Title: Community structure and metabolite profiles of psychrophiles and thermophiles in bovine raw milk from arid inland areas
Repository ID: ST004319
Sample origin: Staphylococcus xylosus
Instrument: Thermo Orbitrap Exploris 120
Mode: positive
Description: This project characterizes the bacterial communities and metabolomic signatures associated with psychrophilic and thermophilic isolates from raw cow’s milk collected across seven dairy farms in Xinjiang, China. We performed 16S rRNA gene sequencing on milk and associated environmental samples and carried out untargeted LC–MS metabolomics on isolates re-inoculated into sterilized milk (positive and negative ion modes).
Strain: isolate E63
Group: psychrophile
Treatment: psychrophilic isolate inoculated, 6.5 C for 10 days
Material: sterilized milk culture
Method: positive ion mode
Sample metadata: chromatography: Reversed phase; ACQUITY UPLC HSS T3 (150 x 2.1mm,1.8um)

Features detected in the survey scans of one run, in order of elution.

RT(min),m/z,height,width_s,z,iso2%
6.26,767.633,6.5e4,8,-,-
6.26,553.511,6.3e4,17,-,-
6.26,344.316,5.7e4,3,-,-
6.26,483.202,5.5e4,2,-,-
6.26,302.269,4.4e5,3,1,-
6.26,623.247,3.6e5,2,1,-
6.26,446.403,3.6e5,3,1,-
6.26,666.508,2.1e5,20,-,-
6.26,239.149,8.8e4,20,-,-
6.26,584.475,8.6e4,7,-,-
6.26,772.585,8.5e4,10,-,-
6.26,333.205,8.5e4,3,-,-
6.26,546.158,7.9e4,2,-,-
6.26,368.389,7.0e4,7,-,-
6.26,203.180,6.8e4,2,-,-
6.26,429.373,6.1e4,8,-,-
6.26,785.662,5.9e4,10,-,-
6.26,280.097,5.4e4,6,-,-
6.27,407.848,1.5e5,24,-,-
6.27,392.843,1.2e5,22,-,-
6.27,694.528,7.0e4,3,-,-
6.27,706.632,6.6e4,10,-,-
6.27,438.267,6.3e4,2,-,-
6.27,663.492,5.7e4,2,-,-
6.27,150.027,4.9e4,2,-,-
6.27,429.090,3.3e5,12,-,-
6.27,456.442,3.2e5,2,1,-
6.27,963.662,3.1e5,2,1,-
6.27,547.165,1.4e5,3,-,-
6.27,359.241,1.3e5,5,-,-
6.27,383.368,1.1e5,12,-,-
6.27,256.301,6.5e4,4,-,-
6.27,445.368,5.8e4,8,-,-
6.27,129.066,5.4e4,2,-,-
6.28,447.100,3.5e5,10,-,-
6.28,482.334,3.4e5,2,2,-
6.28,433.329,2.2e5,4,-,-
6.28,281.248,6.3e4,2,-,-
6.28,409.202,6.1e4,2,-,-
6.28,271.227,5.9e4,1,-,-
6.28,449.098,1.3e5,9,-,-
6.28,440.318,1.2e5,3,-,-
6.28,401.346,8.1e4,2,-,-
6.28,274.123,7.8e4,5,-,-
6.28,439.194,5.5e4,1,-,-
6.29,905.548,2.8e5,2,1,-
6.29,113.096,2.5e5,2,-,-
6.29,115.075,1.6e5,2,-,-
6.29,663.418,7.3e4,5,-,-
6.29,382.286,6.6e4,3,-,-
6.29,314.306,5.8e4,2,-,-
6.29,356.353,4.2e5,3,1,-
6.29,103.508,1.7e5,14,-,-
6.29,883.567,1.3e5,2,-,-
6.29,129.091,1.3e5,2,-,-
6.29,411.362,1.0e5,10,-,-
6.29,617.515,7.0e4,2,-,-
6.29,815.637,6.6e4,3,-,-
6.29,727.466,6.3e4,8,-,-
6.29,198.186,6.1e4,3,-,-
6.29,380.390,5.8e4,1,-,-
6.30,386.364,1.7e5,3,-,-
6.30,103.620,1.1e5,15,-,-
6.30,123.092,7.6e4,12,-,-
6.30,801.620,7.3e4,14,-,-
6.30,145.050,7.2e4,3,-,-
6.30,825.658,6.7e4,3,-,-
6.30,890.695,6.1e4,2,-,-
6.30,263.237,5.6e4,2,-,-
6.30,280.264,2.3e5,5,-,-
6.30,351.253,1.3e5,3,-,-
6.30,320.257,1.2e5,4,-,-
6.30,205.159,1.1e5,5,-,-
6.30,721.476,1.1e5,14,-,-
6.30,835.528,7.6e4,3,-,-
6.30,215.126,7.5e4,2,-,-
6.30,686.405,7.0e4,2,-,-
6.30,684.165,6.8e4,3,-,-
6.30,907.537,6.7e4,15,-,-
6.30,329.212,6.0e4,3,-,-
6.30,706.537,5.2e4,2,-,-
6.31,341.351,3.1e5,13,-,-
6.31,391.246,2.9e5,3,-,-
6.31,399.348,2.1e5,9,-,-
6.31,759.573,1.7e5,43,-,-
6.31,369.264,1.6e5,2,-,-
6.31,197.154,1.3e5,3,-,-
6.31,746.567,9.1e4,5,-,-
6.31,268.264,8.7e4,14,-,-
6.31,689.159,8.1e4,3,-,-
6.31,311.167,6.6e4,2,-,-
6.31,533.360,6.1e4,6,-,-
6.31,675.677,2.4e5,10,1,-
6.31,855.500,1.5e5,34,-,-
6.31,704.523,1.3e5,13,-,-
6.31,469.332,9.7e4,2,-,-
6.31,352.358,6.9e4,6,-,-
6.31,374.343,6.8e4,2,-,-
6.31,845.543,5.9e4,3,-,-
6.32,801.686,2.6e5,45,-,-
6.32,788.672,1.8e5,37,-,-
6.32,577.177,1.3e5,2,-,-
6.32,113.017,1.1e5,2,-,-
6.32,509.280,9.7e4,20,-,-
6.32,556.443,9.0e4,13,-,-
6.32,262.144,8.8e4,2,-,-
6.32,330.337,8.0e4,3,-,-
6.32,213.114,7.8e4,30,-,-
6.32,222.113,6.5e4,3,-,-
6.32,392.342,2.3e5,15,-,-
6.32,597.247,1.1e5,3,-,-
6.32,431.086,9.7e4,8,-,-
6.32,140.068,9.5e4,5,-,-
6.32,317.210,8.0e4,4,-,-
6.32,594.159,7.8e4,8,-,-
6.32,473.318,6.4e4,3,-,-
6.33,255.232,3.4e5,5,-,-
6.33,332.223,1.3e5,1,-,-
6.33,224.989,1.0e5,2,-,-
6.33,123.965,1.0e5,4,-,-
6.33,244.191,8.7e4,4,-,-
6.33,706.633,8.4e4,3,-,-
6.33,372.348,3.8e5,3,1,-
6.33,532.356,2.5e5,15,-,-
6.33,296.332,1.4e5,6,-,-
6.33,763.517,1.4e5,1,-,-
6.33,430.090,1.4e5,11,-,-
6.33,237.222,1.2e5,5,-,-
6.33,238.163,1.1e5,3,-,-
6.33,850.545,1.0e5,7,-,-
6.33,240.233,1.0e5,13,-,-
6.33,717.445,9.9e4,11,-,-
6.33,425.379,8.2e4,5,-,-
6.33,713.234,8.2e4,3,-,-
6.33,685.474,8.1e4,10,-,-
6.33,198.186,8.1e4,2,-,-
6.33,262.123,8.0e4,3,-,-
6.33,884.735,7.6e4,4,-,-
6.33,452.520,7.5e4,2,-,-
6.33,470.371,6.7e4,2,-,-
6.33,137.107,6.2e4,4,-,-
6.33,595.158,5.7e4,3,-,-
6.33,397.346,5.6e4,3,-,-
6.33,553.511,5.4e4,3,-,-
6.34,787.670,3.4e5,37,-,-
6.34,406.330,2.6e5,34,1,-
6.34,103.620,1.2e5,2,-,-
6.34,529.463,1.2e5,20,-,-
6.34,663.418,9.3e4,6,-,-
6.34,281.248,8.3e4,5,-,-
6.34,727.465,8.2e4,2,-,-
6.34,238.217,5.2e4,2,-,-
6.34,584.453,3.3e5,2,1,-
6.34,635.395,2.3e5,2,1,-
6.34,282.280,1.7e5,9,-,-
6.34,677.523,1.1e5,9,-,-
6.34,223.112,1.1e5,8,-,-
6.34,226.217,1.0e5,13,-,-
6.34,686.406,8.3e4,2,-,-
6.34,686.478,7.0e4,3,-,-
6.34,310.114,7.0e4,6,-,-
6.34,306.280,6.7e4,4,-,-
6.34,561.489,5.7e4,2,-,-
6.35,430.390,2.5e5,2,-,-
6.35,896.635,2.2e5,2,1,-
6.35,342.374,1.7e5,5,-,-
6.35,254.248,1.3e5,11,-,-
6.35,382.404,1.0e5,3,-,-
6.35,475.346,9.8e4,17,-,-
6.35,768.555,9.7e4,4,-,-
6.35,316.285,9.6e4,1,-,-
6.35,360.364,9.2e4,3,-,-
6.35,379.369,7.5e4,6,-,-
6.35,468.391,8.6e4,3,-,-
6.35,103.956,8.1e4,4,-,-
6.35,249.185,5.2e4,2,-,-
6.36,266.154,7.6e4,4,-,-
6.36,291.009,2.3e5,2,-,-
6.36,339.373,1.8e5,6,-,-
6.36,855.574,1.3e5,2,-,-
6.36,145.986,7.4e4,7,-,-
6.37,338.307,2.9e5,13,-,-
6.37,293.006,1.6e5,3,-,-
6.37,946.779,1.5e5,4,-,-
6.37,369.352,1.3e5,24,-,-
6.37,541.122,1.3e5,8,-,-
6.37,256.170,7.5e4,3,-,-
6.37,368.425,6.8e4,3,-,-
6.37,181.159,4.9e4,2,-,-
6.37,327.079,4.3e5,3,1,-
6.37,303.305,2.1e5,10,-,-
6.37,844.312,8.2e4,2,-,-
6.37,230.248,7.7e4,7,-,-
6.37,211.170,6.9e4,4,-,-
6.37,222.113,6.1e4,2,-,-
6.37,437.375,3.5e5,3,1,-
6.37,821.237,3.3e5,2,1,-
6.37,947.784,1.5e5,4,-,-
6.37,623.305,1.3e5,2,-,-
6.37,191.144,1.3e5,2,-,-
6.37,278.154,8.4e4,4,-,-
6.37,296.258,8.0e4,5,-,-
6.37,811.669,7.3e4,4,-,-
6.38,241.178,1.9e5,3,-,-
6.38,717.445,1.4e5,3,-,-
6.38,468.313,1.3e5,1,-,-
6.38,801.621,8.4e4,2,-,-
6.38,400.218,8.2e4,2,-,-
6.38,469.314,8.1e4,1,-,-
6.38,268.170,6.4e4,3,-,-
6.38,817.651,6.2e4,2,-,-
6.38,277.216,8.2e4,9,-,-
6.39,103.508,2.5e5,5,-,-
6.39,296.295,1.9e5,6,-,-
6.39,385.836,1.8e5,4,-,-
6.39,217.148,1.8e5,11,-,-
6.39,397.345,1.6e5,2,-,-
6.39,219.196,1.6e5,2,-,-
6.39,219.138,1.5e5,3,-,-
6.39,808.584,9.4e4,11,-,-
6.39,878.699,7.7e4,3,-,-
6.39,373.201,7.5e4,2,-,-
6.39,223.170,6.8e4,1,-,-
6.39,266.154,6.7e4,1,-,-
6.39,655.607,6.5e4,2,-,-
6.39,352.322,6.4e4,2,-,-
6.39,251.165,3.5e5,3,1,-
6.39,700.501,1.4e5,20,-,-
6.39,103.620,1.4e5,3,-,-
6.39,390.299,1.0e5,10,-,-
6.39,533.360,9.3e4,4,-,-
6.39,300.290,8.7e4,5,-,-
6.39,907.536,8.4e4,1,-,-
6.39,150.027,5.7e4,2,-,-
6.40,396.421,1.3e5,2,-,-
6.40,658.512,8.2e4,5,-,-
6.40,145.050,6.7e4,3,-,-
6.40,196.112,6.2e4,3,-,-
6.40,207.138,1.2e5,5,-,-
6.40,131.534,8.3e4,7,-,-
6.40,263.237,7.4e4,3,-,-
6.40,316.284,7.3e4,3,-,-
6.40,283.227,5.4e4,3,-,-
6.41,356.390,3.1e5,3,-,-
6.41,699.496,2.8e5,35,-,-
6.41,192.085,1.5e5,4,-,-
6.41,409.202,1.2e5,6,-,-
6.41,399.850,1.1e5,20,-,-
6.41,238.217,1.1e5,8,-,-
6.41,589.519,7.0e4,5,-,-
6.41,758.570,3.2e5,52,-,-
6.41,279.232,2.6e5,6,-,-
6.41,332.260,2.4e5,3,-,-
6.41,385.334,2.1e5,38,-,-
6.41,426.431,1.6e5,2,-,-
6.41,421.342,1.3e5,5,-,-
6.41,400.379,1.2e5,3,-,-
6.41,732.555,1.1e5,21,-,-
6.41,383.368,1.1e5,12,-,-
6.41,811.604,9.9e4,13,-,-
6.41,684.166,8.8e4,6,-,-
6.41,649.481,8.8e4,2,-,-
6.41,904.570,8.7e4,7,-,-
6.41,686.478,8.1e4,2,-,-
6.41,310.311,5.8e4,3,-,-
6.42,637.263,2.9e5,5,1,-
6.42,407.347,2.2e5,5,-,-
6.42,487.093,1.1e5,4,-,-
6.42,105.951,1.0e5,15,-,-
6.42,178.991,9.8e4,6,-,-
6.42,708.552,9.4e4,5,-,-
6.42,383.204,8.3e4,4,-,-
6.42,785.588,8.0e4,7,-,-
6.42,774.638,7.5e4,3,-,-
6.42,330.337,7.5e4,3,-,-
6.42,110.023,6.3e4,3,-,-
6.42,960.796,1.4e5,5,1,-
6.42,559.518,9.4e4,23,-,-
6.42,671.429,8.7e4,2,-,-
6.42,747.609,8.1e4,3,-,-
6.42,392.288,8.0e4,3,-,-
6.43,425.233,1.0e5,8,-,-
6.43,430.089,8.9e4,7,-,-
6.43,504.324,7.6e4,4,-,-
6.43,890.580,7.3e4,3,-,-
6.43,565.649,6.7e4,3,-,-
6.43,267.172,2.7e5,3,-,-
6.43,437.342,2.6e5,3,1,-
6.43,413.379,1.6e5,35,-,-
6.43,427.358,1.1e5,11,-,-
6.43,553.511,9.0e4,6,-,-
6.43,181.159,8.4e4,2,-,-
6.43,333.205,8.3e4,3,-,-
6.44,455.353,4.0e5,4,1,-
6.44,468.385,2.8e5,3,1,-
6.44,377.321,1.2e5,13,-,-
6.44,556.443,1.1e5,7,-,-
6.44,876.521,1.0e5,3,-,-
6.44,251.201,9.3e4,4,-,-
6.44,437.195,9.1e4,6,-,-
6.44,708.471,7.2e4,2,-,-
6.44,186.185,6.5e4,1,-,-
6.44,380.339,2.6e5,27,-,-
6.44,394.405,1.7e5,2,-,-
6.44,342.300,9.1e4,3,-,-
6.44,287.314,9.0e4,7,-,-
6.44,183.081,8.5e4,3,-,-
6.45,330.099,2.6e5,3,-,-
6.45,363.374,2.6e5,3,-,-
6.45,297.243,1.9e5,4,-,-
6.45,318.241,1.9e5,3,-,-
6.45,313.274,1.8e5,33,-,-
6.45,319.226,1.5e5,4,-,-
6.45,438.267,1.4e5,19,-,-
6.45,468.313,1.1e5,2,-,-
6.45,407.223,1.0e5,8,-,-
6.45,443.335,9.3e4,2,-,-
6.45,409.347,8.5e4,3,-,-
6.45,392.315,8.3e4,4,-,-
6.45,876.717,8.1e4,3,-,-
6.45,789.675,7.7e4,2,-,-
6.45,342.374,7.2e4,1,-,-
6.45,325.322,2.8e5,7,-,-
6.45,768.555,1.3e5,19,-,-
6.45,269.212,9.0e4,4,-,-
6.45,706.633,8.0e4,3,-,-
6.45,509.279,7.0e4,2,-,-
6.46,205.017,1.0e5,3,-,-
6.46,237.661,2.4e5,10,-,-
6.46,296.259,1.8e5,4,-,-
6.46,696.539,1.1e5,3,-,-
6.46,191.071,9.7e4,4,-,-
6.46,913.547,9.0e4,3,-,-
6.47,286.311,3.8e5,16,-,-
6.47,182.962,1.3e5,20,-,-
6.47,797.323,1.1e5,3,-,-
6.47,295.173,1.0e5,2,-,-
6.47,745.557,9.7e4,11,-,-
6.47,631.582,6.2e4,3,-,-
6.47,427.321,1.4e5,7,-,-
6.47,792.367,1.3e5,2,-,-
6.47,865.592,1.3e5,2,-,-
6.47,811.604,1.1e5,9,-,-
6.47,703.576,1.0e5,22,-,-
6.47,438.380,8.2e4,4,-,-
6.47,684.243,7.9e4,3,-,-
6.47,412.285,7.8e4,2,-,-
6.47,835.669,6.7e4,2,-,-
6.47,415.358,6.7e4,1,-,-
6.47,480.310,6.2e4,2,-,-
6.47,768.635,5.7e4,3,-,-
6.47,237.222,4.9e4,3,-,-
6.48,282.113,2.8e5,3,1,-
6.48,817.651,9.1e4,2,-,-
6.48,209.154,6.9e4,2,-,-
6.48,913.762,5.3e4,2,-,-
6.48,356.353,8.5e4,4,-,-
6.48,867.709,8.3e4,1,-,-
6.49,339.233,3.2e5,3,-,-
6.49,368.259,2.4e5,3,-,-
6.49,628.500,8.0e4,2,-,-
6.49,324.363,7.8e4,2,-,-
6.49,263.237,7.5e4,6,-,-
6.49,408.421,3.2e5,3,1,-
6.49,253.217,8.5e4,6,-,-
6.49,756.554,2.7e5,54,-,-
6.49,710.580,2.3e5,5,1,-
6.49,682.548,2.2e5,7,-,-
6.49,433.178,1.8e5,2,-,-
6.49,478.236,1.2e5,1,-,-
6.49,711.523,1.0e5,5,-,-
6.49,450.205,9.8e4,2,-,-
6.49,614.183,8.8e4,9,-,-
6.50,103.620,2.9e5,8,-,-
6.50,326.212,2.1e5,3,-,-
6.50,354.301,1.6e5,3,-,-
6.50,309.206,1.5e5,3,-,-
6.50,617.515,1.4e5,8,-,-
6.50,740.522,1.3e5,14,-,-
6.50,105.951,1.3e5,10,-,-
6.50,333.147,1.3e5,1,-,-
6.50,565.649,1.1e5,3,-,-
6.50,369.263,1.1e5,2,-,-
6.50,878.700,1.0e5,6,-,-
6.50,850.545,1.0e5,4,-,-
6.50,584.474,9.5e4,13,-,-
6.50,385.726,9.0e4,3,-,-
6.50,443.335,8.6e4,2,-,-
6.50,276.138,5.9e4,1,-,-
6.50,306.164,4.0e5,2,-,-
6.50,783.574,2.3e5,17,-,-
6.50,214.217,1.2e5,2,-,-
6.50,367.285,9.2e4,3,-,-
6.50,845.544,6.1e4,2,-,-
6.51,814.634,1.6e5,22,-,-
6.51,397.347,7.9e4,6,-,-
6.51,311.165,3.8e5,3,-,-
6.51,487.298,1.5e5,5,-,-
6.51,544.546,8.3e4,3,-,-
6.51,801.620,7.7e4,4,-,-
